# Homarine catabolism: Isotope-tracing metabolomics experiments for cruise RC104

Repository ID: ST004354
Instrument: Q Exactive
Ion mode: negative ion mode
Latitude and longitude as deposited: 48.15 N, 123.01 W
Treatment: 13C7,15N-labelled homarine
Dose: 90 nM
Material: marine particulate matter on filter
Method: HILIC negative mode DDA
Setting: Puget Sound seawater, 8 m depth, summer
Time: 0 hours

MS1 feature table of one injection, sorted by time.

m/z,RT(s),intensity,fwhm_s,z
238.9481,694,1.9e4,54,-
157.9968,694,1.8e4,61,-
135.9602,694,1.8e4,22,-
150.0299,694,1.2e4,13,-
192.9504,694,1.2e4,9,-
94.9917,694,1.2e4,28,-
94.9852,695,1.9e4,14,-
84.0190,695,1.4e4,34,-
192.9717,696,7.1e4,189,-
98.9477,696,3.1e4,72,-
207.9524,696,2.7e4,54,-
267.0720,696,2.1e4,19,-
212.0254,696,1.6e4,60,-
168.0143,696,1.5e4,11,-
100.9448,696,1.2e4,28,-
94.9629,698,3.9e4,11,-
127.0501,698,2.3e4,33,-
284.2674,698,1.6e4,63,-
212.0170,699,3.5e4,44,-
173.0446,699,1.9e4,26,-
219.0502,699,1.5e4,6,-
118.0497,699,1.3e4,26,-
288.9577,699,1.2e4,11,-
61.0361,700,3.8e4,19,-
135.9815,700,3.3e4,61,-
66.0084,700,2.8e4,24,-
65.9972,700,2.2e4,34,-
293.1757,700,1.9e4,48,-
136.8619,700,1.7e4,12,-
195.9466,700,1.5e4,22,-
185.0409,700,1.4e4,16,-
316.9011,700,1.1e4,19,-
171.0667,701,4.0e4,6,-
172.0619,701,1.7e4,11,-
173.0824,701,1.5e4,12,-
254.9234,701,1.4e4,9,-
123.0188,701,1.2e4,25,-
148.1120,704,4.4e4,197,-
253.9242,704,1.6e4,13,-
94.9629,705,3.5e4,8,-
239.1397,705,1.5e4,58,-
266.9199,705,1.2e4,10,-
125.8991,706,1.6e4,30,-
94.9913,706,1.4e4,5,-
254.9127,706,1.3e4,8,-
113.0231,708,1.9e4,64,-
263.9115,709,2.0e4,24,-
274.9445,709,1.6e4,57,-
230.9541,709,1.6e4,24,-
264.4120,709,1.5e4,30,-
212.1307,710,3.7e4,17,-
131.0450,710,2.6e4,11,-
270.0654,710,2.4e4,23,-
90.9322,710,2.3e4,101,-
212.1228,710,1.8e4,88,-
212.2382,710,1.5e4,9,-
146.0964,711,1.8e4,49,-
230.9668,711,1.8e4,38,-
136.9782,711,1.7e4,55,-
200.9530,711,1.5e4,22,-
93.0164,712,2.2e4,191,-
116.9583,712,1.8e4,26,-
61.0048,712,1.3e4,50,-
61.0265,712,1.3e4,11,-
134.9849,712,1.2e4,50,-
80.9639,715,6.5e4,107,-
121.0282,715,5.4e4,8,-
256.9463,715,4.2e4,54,-
257.9471,715,1.6e4,62,-
264.9427,715,1.6e4,47,-
103.9189,715,1.3e4,13,-
298.9031,715,1.3e4,10,-
158.9553,715,1.2e4,12,-
131.0350,716,7.7e4,7,-
105.0445,716,7.3e4,22,-
148.0505,716,7.2e4,7,-
107.0431,716,5.9e4,6,-
118.0398,716,5.1e4,21,-
159.0666,716,4.1e4,10,-
147.0665,716,4.0e4,18,-
146.0712,716,3.0e4,7,-
189.0773,716,2.4e4,12,-
133.0395,716,2.0e4,6,-
187.0616,716,1.6e4,35,-
166.0612,716,1.6e4,58,-
152.0455,716,1.5e4,40,-
92.0321,716,1.5e4,7,-
190.0726,716,1.4e4,21,-
161.0822,716,1.3e4,28,-
139.0501,716,1.2e4,6,-
130.0399,717,4.9e4,25,-
186.0776,717,3.4e4,10,-
341.1085,717,3.3e4,19,-
90.0084,717,2.7e4,12,-
135.0552,717,2.1e4,12,-
108.0554,717,1.9e4,9,-
89.0131,717,1.8e4,14,-
160.0506,717,1.8e4,50,-
61.0255,717,1.7e4,29,-
120.0191,717,1.6e4,12,-
119.0238,717,1.5e4,21,-
164.0818,717,1.3e4,23,-
61.1150,719,8.1e4,22,-
211.2788,719,4.9e4,20,-
212.8742,719,4.7e4,21,-
300.9236,719,1.9e4,54,-
340.9161,719,1.5e4,28,-
302.9212,719,1.4e4,21,-
301.9243,719,1.2e4,21,-
158.0072,720,4.4e4,58,-
211.9117,720,3.4e4,11,-
145.0494,720,3.3e4,20,-
346.0555,720,2.9e4,26,-
215.9930,720,2.3e4,14,-
193.9723,720,2.2e4,10,-
316.9010,720,1.7e4,17,-
244.9249,720,1.2e4,15,-
94.9125,721,1.7e4,33,-
119.0602,721,1.5e4,35,-
179.9409,722,1.2e4,6,-
134.8649,723,2.2e4,31,-
157.0001,723,1.8e4,130,-
216.0763,723,1.4e4,8,-
194.9692,723,1.2e4,9,-
173.0823,724,1.2e4,12,-
121.0282,726,4.9e4,7,-
136.8619,727,1.7e4,24,-
254.0282,727,1.4e4,12,-
154.0863,727,1.3e4,153,-
166.0282,727,1.2e4,17,-
317.9840,728,1.3e4,18,-
187.0258,730,3.5e4,15,-
104.0340,730,2.5e4,19,-
93.9594,730,1.1e4,19,-
202.0027,731,6.2e4,18,-
244.0159,731,5.9e4,19,-
151.0615,731,5.7e4,20,-
226.0177,731,2.6e4,21,-
272.0539,731,1.6e4,16,-
149.0548,731,1.5e4,14,-
205.1592,733,8.1e4,201,-
147.0418,733,8.0e4,17,-
96.9761,733,7.1e4,63,-
259.9935,733,3.7e4,8,-
92.9743,733,1.3e4,31,-
173.0557,733,1.2e4,14,-
168.0268,734,5.7e4,18,-
152.0586,734,4.6e4,17,-
212.1329,734,2.5e4,15,-
245.0167,734,2.1e4,17,-
194.9960,734,1.3e4,16,-
150.0582,734,1.2e4,11,-
61.0361,735,3.8e4,16,-
181.0133,735,1.8e4,29,-
212.3616,735,1.4e4,34,-
239.1396,735,1.2e4,16,-
140.0454,736,1.2e4,29,-
503.1614,737,2.4e4,31,-
134.9852,737,1.5e4,62,-
159.0288,737,1.5e4,20,-
118.0032,737,1.3e4,9,-
100.0027,737,1.2e4,9,-
61.0167,740,8.3e4,13,-
211.2786,741,4.9e4,19,-
61.9980,741,3.4e4,36,-
284.0086,741,2.0e4,20,-
61.0038,741,1.8e4,38,-
156.9384,741,1.4e4,30,-
117.9274,741,1.4e4,15,-
302.0266,741,1.3e4,16,-
141.0003,742,6.7e4,56,-
123.9008,742,3.9e4,101,-
212.1309,742,3.9e4,33,-
210.0589,742,3.6e4,65,-
235.1209,742,2.2e4,118,-
158.9553,742,1.6e4,23,-
339.0238,742,1.6e4,15,-
160.9532,742,1.3e4,14,-
97.9718,742,1.3e4,20,-
136.8619,742,1.2e4,19,-
254.9125,742,1.2e4,17,-
68.0129,744,5.8e4,14,-
111.0551,744,4.8e4,26,-
124.0504,744,4.6e4,23,-
66.0084,744,2.8e4,10,-
160.0605,744,2.7e4,19,-
161.0445,744,2.3e4,32,-
131.0814,744,2.1e4,14,-
142.9161,744,1.5e4,15,-
98.0346,744,1.5e4,32,-
163.0615,745,6.3e4,29,-
75.0074,745,6.1e4,128,-
138.0661,745,3.2e4,27,-
190.0725,745,1.9e4,24,-
65.9972,745,1.9e4,23,-
271.9003,745,1.2e4,9,-
302.0066,746,1.7e4,11,-
212.0172,747,3.9e4,24,-
131.0338,747,3.1e4,20,-
208.9492,748,3.6e4,72,-
61.0178,748,3.3e4,7,-
96.0554,748,3.1e4,30,-
216.0883,748,1.8e4,65,-
118.0034,748,1.7e4,17,-
135.0300,748,1.6e4,23,-
133.0589,748,1.3e4,23,-
107.0367,748,1.2e4,41,-
199.1695,750,1.3e4,39,-
127.0501,750,1.3e4,25,-
150.9370,750,1.2e4,18,-
133.0508,751,8.4e4,13,-
61.1148,751,7.7e4,11,-
118.0398,751,7.1e4,23,-
157.0509,751,6.3e4,18,-
171.0666,751,6.0e4,13,-
162.0663,751,4.7e4,8,-
211.2787,751,4.6e4,22,-
186.0776,751,4.5e4,8,-
175.0616,751,4.2e4,21,-
90.0084,751,4.0e4,7,-
133.0395,751,3.3e4,11,-
135.0552,751,3.3e4,12,-
160.0506,751,3.1e4,11,-
146.0712,751,2.7e4,32,-
172.0619,751,2.6e4,9,-
198.0778,751,2.6e4,9,-
187.0617,751,2.6e4,24,-
89.0131,751,2.4e4,8,-
173.0460,751,2.4e4,10,-
119.0238,751,2.3e4,41,-
201.0772,751,2.0e4,8,-
139.0501,751,1.8e4,26,-
138.0297,751,1.7e4,11,-
110.0428,751,1.7e4,26,-
178.0612,751,1.7e4,10,-
120.0191,751,1.6e4,14,-
185.0824,751,1.2e4,15,-
164.0818,751,1.2e4,15,-
147.0665,752,4.5e4,27,-
189.0773,752,3.3e4,16,-
665.2143,752,1.8e4,34,-
200.9530,752,1.5e4,46,-
264.4119,752,1.3e4,42,-
301.9244,752,1.2e4,11,-
244.0587,754,4.1e4,24,-
202.0727,754,1.9e4,31,-
220.9439,754,1.6e4,15,-
264.9103,754,1.6e4,17,-
194.9692,754,1.3e4,13,-
136.9484,754,1.2e4,14,-
94.9917,755,2.2e4,46,-
182.0579,756,4.0e4,24,-
193.0710,756,2.3e4,11,-
78.9577,756,2.3e4,24,-
61.0254,756,1.4e4,9,-
199.9563,756,1.2e4,9,-
157.0106,756,1.1e4,23,-
152.0454,757,2.0e4,19,-
76.9867,757,1.9e4,19,-
117.0194,757,1.6e4,16,-
251.4223,757,1.3e4,14,-
177.0772,758,3.0e4,27,-
108.0190,758,2.8e4,30,-
69.0081,758,1.2e4,11,-
121.0282,760,2.9e4,20,-
302.9212,760,1.6e4,13,-
172.0092,761,3.5e4,14,-
138.0185,761,1.8e4,32,-
105.9346,761,1.2e4,10,-
131.0351,762,8.2e4,23,-
121.0507,762,7.8e4,28,-
61.0166,762,7.0e4,23,-
66.0084,762,3.0e4,16,-
146.0349,762,2.5e4,18,-
156.0556,762,2.0e4,24,-
119.0602,762,1.8e4,44,-
146.0541,762,1.6e4,20,-
164.0455,762,1.6e4,33,-
116.0340,762,1.5e4,48,-
94.9125,762,1.5e4,45,-
125.8988,762,1.4e4,51,-
161.0822,762,1.3e4,23,-
78.9175,764,8.5e4,6,-
106.9424,764,5.1e4,6,-
108.9362,764,2.2e4,16,-
221.1539,764,1.6e4,34,-
150.9494,764,1.5e4,29,-
212.1151,764,1.1e4,8,-
61.1149,765,7.6e4,14,-
208.9491,765,3.3e4,32,-
261.9128,765,1.7e4,17,-
87.0187,765,1.2e4,10,-
131.0351,766,4.7e4,7,-
125.0344,766,2.9e4,30,-
65.9972,766,2.8e4,16,-
244.9250,766,1.7e4,9,-
212.1231,766,1.6e4,52,-
96.9104,766,1.5e4,21,-
212.0173,768,3.7e4,26,-
129.0181,768,1.6e4,38,-
61.1148,769,5.2e4,6,-
212.1323,769,3.3e4,29,-
341.1086,769,2.3e4,22,-
117.0908,769,1.9e4,19,-
318.8859,769,1.6e4,13,-
288.9578,769,1.4e4,27,-
241.9227,769,1.4e4,11,-
92.9660,770,1.6e4,83,-
100.0027,770,1.3e4,20,-
267.9023,770,1.2e4,11,-
61.0361,771,3.6e4,13,-
248.9728,771,1.3e4,18,-
296.8974,771,1.2e4,26,-
122.9662,771,1.2e4,29,-
298.9031,771,1.1e4,30,-
210.9858,773,1.1e4,6,-
606.0734,774,1.2e4,21,-
61.0090,774,1.1e4,27,-
61.1150,775,8.5e4,8,-
147.0288,775,5.9e4,30,-
61.0184,775,5.5e4,8,-
415.1455,775,5.4e4,16,-
211.2791,775,4.7e4,8,-
212.8741,775,4.6e4,8,-
255.9228,775,1.7e4,32,-
145.0131,778,6.0e4,18,-
101.0231,778,3.1e4,23,-
123.0187,778,1.8e4,32,-
125.8978,778,1.7e4,26,-
167.9962,779,6.2e4,23,-
323.0283,779,1.9e4,16,-
157.0108,779,1.2e4,13,-
322.9181,779,1.2e4,14,-
222.9293,780,3.5e4,50,-
116.9583,780,1.9e4,40,-
115.0752,782,8.3e4,112,-
145.0508,782,7.2e4,11,-
125.0344,782,2.2e4,13,-
138.0297,782,1.8e4,20,-
212.0254,782,1.7e4,59,-
257.9470,783,1.8e4,44,-
275.1248,784,2.4e4,18,-
421.0750,784,2.3e4,18,-
306.8996,784,1.2e4,14,-
191.9748,785,7.4e4,122,1
304.8859,785,1.6e4,8,-
239.1397,785,1.3e4,23,-
142.9620,787,2.5e4,28,-
251.4222,787,1.5e4,17,-
127.0501,787,1.5e4,33,-
276.9419,787,1.4e4,25,-
71.0125,787,1.2e4,25,-
61.1149,788,5.1e4,12,-
212.0275,788,1.7e4,26,-
254.9124,788,1.6e4,22,-
199.9563,788,1.5e4,17,-
224.9345,788,1.1e4,8,-
63.9912,789,1.8e4,6,-
253.9021,789,1.4e4,37,-
280.9052,789,1.2e4,10,-
212.2362,791,3.5e4,24,-
212.1228,791,1.6e4,14,-
199.1695,791,1.4e4,27,-
212.1307,792,3.7e4,40,-
190.9178,792,3.2e4,42,-
230.9541,792,1.5e4,70,-
123.0551,793,6.4e4,55,-
174.9402,793,4.0e4,133,-
193.9723,793,2.8e4,51,-
61.9980,793,2.4e4,31,-
119.0602,793,1.3e4,24,-
92.9743,793,1.3e4,28,-
225.0886,793,1.2e4,21,-
110.0234,793,1.2e4,20,-
211.0664,793,1.2e4,19,-
264.9102,794,1.5e4,18,-
271.9004,794,1.5e4,28,-
157.0101,794,1.5e4,16,-
211.7864,794,1.3e4,18,-
160.9483,794,1.2e4,10,-
172.9570,794,1.1e4,26,-
65.0132,796,6.5e4,13,-
110.0347,796,4.9e4,20,-
272.9240,796,3.9e4,85,-
121.0282,796,3.9e4,13,-
84.0190,796,1.8e4,26,-
173.0459,796,1.5e4,18,-
255.9228,796,1.5e4,15,-
82.0285,797,7.8e4,21,-
141.0002,797,6.6e4,28,-
136.0505,797,6.6e4,15,-
122.0346,797,5.4e4,9,-
68.0129,797,4.7e4,14,-
107.0238,797,4.1e4,19,-
212.0172,797,3.6e4,21,-
108.0190,797,3.1e4,13,-
85.0282,797,2.6e4,43,-
134.0712,797,2.4e4,18,-
202.0726,797,2.0e4,10,-
171.1381,797,1.9e4,68,-
